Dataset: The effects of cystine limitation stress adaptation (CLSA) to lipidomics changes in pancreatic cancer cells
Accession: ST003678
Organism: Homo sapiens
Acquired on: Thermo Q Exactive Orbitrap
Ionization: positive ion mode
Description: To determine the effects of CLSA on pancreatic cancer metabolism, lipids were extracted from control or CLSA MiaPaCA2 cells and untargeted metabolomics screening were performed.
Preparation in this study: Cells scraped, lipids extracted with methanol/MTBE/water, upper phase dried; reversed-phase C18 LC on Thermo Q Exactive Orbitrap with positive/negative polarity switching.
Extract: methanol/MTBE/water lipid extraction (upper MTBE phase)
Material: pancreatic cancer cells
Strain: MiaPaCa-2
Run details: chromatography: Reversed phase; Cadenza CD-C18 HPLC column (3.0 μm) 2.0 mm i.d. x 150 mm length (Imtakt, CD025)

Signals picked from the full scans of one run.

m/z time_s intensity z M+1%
780.590 1145 1.3e6 - -
192.138 1145 5.5e5 - -
452.249 1145 5.4e5 - -
306.191 1145 4.9e5 - -
522.597 1147 4.0e6 1 47
262.165 1147 5.3e5 - -
930.607 1151 4.1e6 1 57
582.510 1151 3.8e6 - -
556.494 1151 3.7e6 - -
887.565 1151 2.6e6 - -
627.535 1151 1.5e6 - -
828.559 1156 3.9e6 - -
806.605 1156 2.7e6 - -
186.641 1156 1.6e6 - -
217.107 1156 5.8e5 - -
436.254 1156 5.0e5 - -
577.519 1158 3.1e6 - -
812.544 1161 5.4e6 1 46
792.552 1161 1.8e6 - -
192.146 1163 1.7e6 - -
197.201 1163 1.3e6 - -
171.149 1164 1.3e6 - -
736.512 1166 2.6e6 - -
204.123 1166 1.7e6 - -
740.546 1168 2.0e6 - -
419.316 1168 5.5e5 - -
232.154 1168 4.7e5 - -
684.203 1170 4.8e6 - -
780.553 1170 3.8e6 - -
781.593 1170 1.7e6 - -
582.510 1170 1.2e6 - -
806.570 1172 1.5e6 - -
825.649 1173 2.4e6 - -
746.511 1173 1.9e6 - -
290.160 1173 1.3e6 - -
702.587 1175 2.6e6 - -
851.663 1175 1.8e6 - -
733.556 1175 1.7e6 - -
322.186 1175 1.7e6 - -
141.139 1175 5.3e5 - -
700.528 1178 3.4e6 1 35
378.212 1178 2.9e6 - -
792.589 1178 2.8e6 - -
278.160 1178 1.6e6 - -
262.165 1178 1.0e6 - -
248.149 1178 9.7e5 - -
234.133 1178 8.4e5 - -
156.138 1178 8.2e5 - -
288.181 1178 7.9e5 - -
346.223 1178 6.5e5 - -
806.605 1180 5.9e6 1 68
730.573 1180 3.8e6 1 40
172.206 1180 2.6e6 - -
334.186 1180 2.3e6 - -
781.557 1180 2.1e6 - -
362.217 1180 2.0e6 - -
184.170 1180 2.0e6 - -
756.549 1180 1.6e6 - -
336.201 1180 1.0e6 - -
740.557 1180 9.9e5 - -
404.265 1180 8.8e5 - -
704.558 1183 5.4e6 1 63
144.175 1183 3.6e6 - -
170.154 1183 2.1e6 - -
158.190 1183 2.0e6 - -
318.191 1183 1.7e6 - -
392.288 1183 1.3e6 - -
149.023 1183 1.1e6 - -
306.191 1183 1.1e6 - -
212.201 1183 1.1e6 - -
819.574 1186 2.4e6 - -
198.185 1186 2.3e6 - -
765.561 1186 1.1e6 - -
153.139 1186 9.5e5 - -
277.180 1186 4.5e5 - -
702.543 1189 4.0e6 1 47
808.620 1189 3.0e6 1 49
756.590 1189 2.3e6 - -
839.626 1189 2.0e6 - -
774.540 1191 1.4e6 - -
853.679 1191 1.4e6 1 66
217.107 1191 5.4e5 - -
706.575 1194 3.4e6 - -
786.661 1196 3.8e6 - -
196.648 1196 2.9e6 - -
808.584 1196 1.9e6 - -
787.300 1196 1.8e6 - -
732.587 1196 7.5e5 - -
759.908 1204 3.5e6 - -
761.248 1205 3.8e6 1 66
190.144 1207 5.7e6 - -
782.567 1207 3.2e6 - -
676.527 1207 2.5e6 - -
814.559 1209 3.4e6 - -
772.077 1209 2.5e6 - -
190.395 1209 2.2e6 - -
692.522 1210 2.7e6 - -
783.571 1211 1.1e6 - -
794.605 1214 4.8e6 1 81
734.624 1216 4.3e6 - -
